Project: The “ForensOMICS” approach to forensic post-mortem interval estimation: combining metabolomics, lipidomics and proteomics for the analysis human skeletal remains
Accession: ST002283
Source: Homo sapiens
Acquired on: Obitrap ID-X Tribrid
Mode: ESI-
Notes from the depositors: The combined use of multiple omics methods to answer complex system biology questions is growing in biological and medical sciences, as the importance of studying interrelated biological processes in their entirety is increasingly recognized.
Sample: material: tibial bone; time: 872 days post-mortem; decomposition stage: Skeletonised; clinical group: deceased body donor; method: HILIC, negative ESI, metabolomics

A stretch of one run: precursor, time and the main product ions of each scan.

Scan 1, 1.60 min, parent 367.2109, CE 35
strong (>30%): 367.211 112.985 68.995
medium (5-30%): 358.915 279.233 225.249 220.767 170.031 71.033

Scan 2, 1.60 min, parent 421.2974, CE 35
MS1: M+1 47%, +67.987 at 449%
strong (>30%): 89.024
medium (5-30%): 357.282 336.988 316.981 266.985 112.985 68.995
weak (<5%): 262.071 220.194 106.984 65.938

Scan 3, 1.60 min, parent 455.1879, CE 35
strong (>30%): 112.985 68.995
medium (5-30%): 409.243 391.235
weak (<5%): 376.061 201.111 183.005 125.031 115.078

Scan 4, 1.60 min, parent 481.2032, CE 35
strong (>30%): 112.985
medium (5-30%): 386.168 376.348 367.211 276.203 210.226 200.218 129.139 73.949 68.995

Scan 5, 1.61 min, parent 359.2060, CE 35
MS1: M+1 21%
strong (>30%): 359.206 209.117 187.097 171.102 125.096 112.985
medium (5-30%): 254.985 225.112 217.107 201.112 200.087 199.133 185.117 145.086 131.071 97.065 95.050 68.995

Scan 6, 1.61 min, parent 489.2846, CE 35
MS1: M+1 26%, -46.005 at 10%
strong (>30%): 112.985 68.995
weak (<5%): 117.019 82.899

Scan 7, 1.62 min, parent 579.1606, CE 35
strong (>30%): 112.985
medium (5-30%): 275.795 191.983 104.001 96.923

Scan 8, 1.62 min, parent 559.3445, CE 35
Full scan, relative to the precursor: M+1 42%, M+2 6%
strong (>30%): 112.985
medium (5-30%): 113.989
weak (<5%): 505.546 503.407 377.052 348.229 281.790 147.162

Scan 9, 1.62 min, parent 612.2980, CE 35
strong (>30%): 112.985
medium (5-30%): 567.290 499.327 187.097
weak (<5%): 595.649 582.429 579.084 525.327 331.870 226.923 202.130 190.106 142.060 117.019 91.045

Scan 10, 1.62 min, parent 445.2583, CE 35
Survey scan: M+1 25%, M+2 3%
strong (>30%): 112.985 68.995
weak (<5%): 173.407

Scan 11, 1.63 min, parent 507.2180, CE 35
strong (>30%): 175.097 112.985
medium (5-30%): 430.716 237.782 219.008 172.897 132.081 123.940 75.008

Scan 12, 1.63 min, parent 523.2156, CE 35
strong (>30%): 112.985
medium (5-30%): 482.941 169.787 150.046 125.134 75.900 74.882

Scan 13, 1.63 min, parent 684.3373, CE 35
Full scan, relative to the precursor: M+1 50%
strong (>30%): 112.985
medium (5-30%): 646.092 639.308 268.981 129.858 125.082

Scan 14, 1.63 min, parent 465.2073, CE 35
strong (>30%): 447.310 133.050 112.985
medium (5-30%): 451.371 395.336 351.216 333.206 313.263 297.921 289.216 263.975 185.118 158.198 137.024 136.926 89.024 84.916 68.995

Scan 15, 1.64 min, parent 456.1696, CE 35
strong (>30%): 112.985 68.995
medium (5-30%): 410.204 341.884 317.989 313.057 238.757 213.910 142.896 113.988 78.999

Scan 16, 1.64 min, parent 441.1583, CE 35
strong (>30%): 112.985
medium (5-30%): 68.995
weak (<5%): 395.203 316.982 171.102 117.019

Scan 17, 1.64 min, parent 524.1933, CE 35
strong (>30%): 112.985
medium (5-30%): 521.380 429.096 348.183 246.247 161.942 153.059 147.897 78.999 74.088

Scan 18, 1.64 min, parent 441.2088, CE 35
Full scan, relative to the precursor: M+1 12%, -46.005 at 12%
strong (>30%): 112.985
medium (5-30%): 68.995
weak (<5%): 395.206 117.018

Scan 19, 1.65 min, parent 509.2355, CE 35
strong (>30%): 463.230 329.232 112.985
medium (5-30%): 493.952 491.334 474.334 317.066 307.190 306.896 283.176 235.060 201.113 175.096 171.102 131.010 125.167 117.018 112.981

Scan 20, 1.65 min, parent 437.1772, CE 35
strong (>30%): 112.985 68.995
medium (5-30%): 421.294
weak (<5%): 403.284 380.807 301.953 301.159 209.117 208.254 195.990 148.814 96.055

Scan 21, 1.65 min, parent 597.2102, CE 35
strong (>30%): 551.292 329.230 112.985
medium (5-30%): 514.795 512.654 501.404 391.450 311.221 249.148 89.003

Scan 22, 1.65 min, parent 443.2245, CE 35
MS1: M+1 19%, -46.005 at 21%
strong (>30%): 112.985 68.995
medium (5-30%): 380.975 117.019
weak (<5%): 118.992

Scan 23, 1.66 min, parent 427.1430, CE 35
strong (>30%): 112.985 96.959 68.995
medium (5-30%): 342.978 328.219 327.215 311.222 247.042 210.121 209.117 190.858 172.106 171.102 149.111 128.861 117.019 115.039 96.969

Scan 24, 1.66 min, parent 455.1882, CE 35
strong (>30%): 112.985 68.995
medium (5-30%): 437.326 419.314 409.245 409.218 391.232 351.332 347.710 329.231 311.221 211.134 187.096 183.138 171.102 143.071 125.096 97.065

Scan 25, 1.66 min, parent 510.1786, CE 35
strong (>30%): 330.236 112.985
medium (5-30%): 464.225 329.231 295.226 171.102

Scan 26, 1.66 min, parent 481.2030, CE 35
strong (>30%): 329.231 311.221 187.096 171.102 151.025 125.096 112.985
medium (5-30%): 463.304 435.234 401.305 325.835 309.205 295.226 293.210 291.195 211.132 125.102 68.995

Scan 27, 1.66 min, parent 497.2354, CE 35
strong (>30%): 451.229 311.221 309.206 187.096 185.117 171.102 165.068 112.985
medium (5-30%): 451.263 329.232 325.200 312.226 307.190 189.112 155.106 139.112 125.096 117.019

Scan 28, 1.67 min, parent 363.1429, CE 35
strong (>30%): 318.978 168.989 118.992
weak (<5%): 327.216 327.166 297.156

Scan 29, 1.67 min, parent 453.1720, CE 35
strong (>30%): 435.310 295.226 125.097 112.985
medium (5-30%): 417.299 373.308 347.261 309.207 250.002 239.164 201.185 170.069 148.997 145.086 139.005 117.019 73.106 68.995

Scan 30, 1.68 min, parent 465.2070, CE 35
strong (>30%): 447.311 429.300 403.321 397.219 351.215 333.206 329.232 313.237 293.211 187.097 151.026 125.097 112.985 100.933 68.995
medium (5-30%): 174.049 125.166 108.095
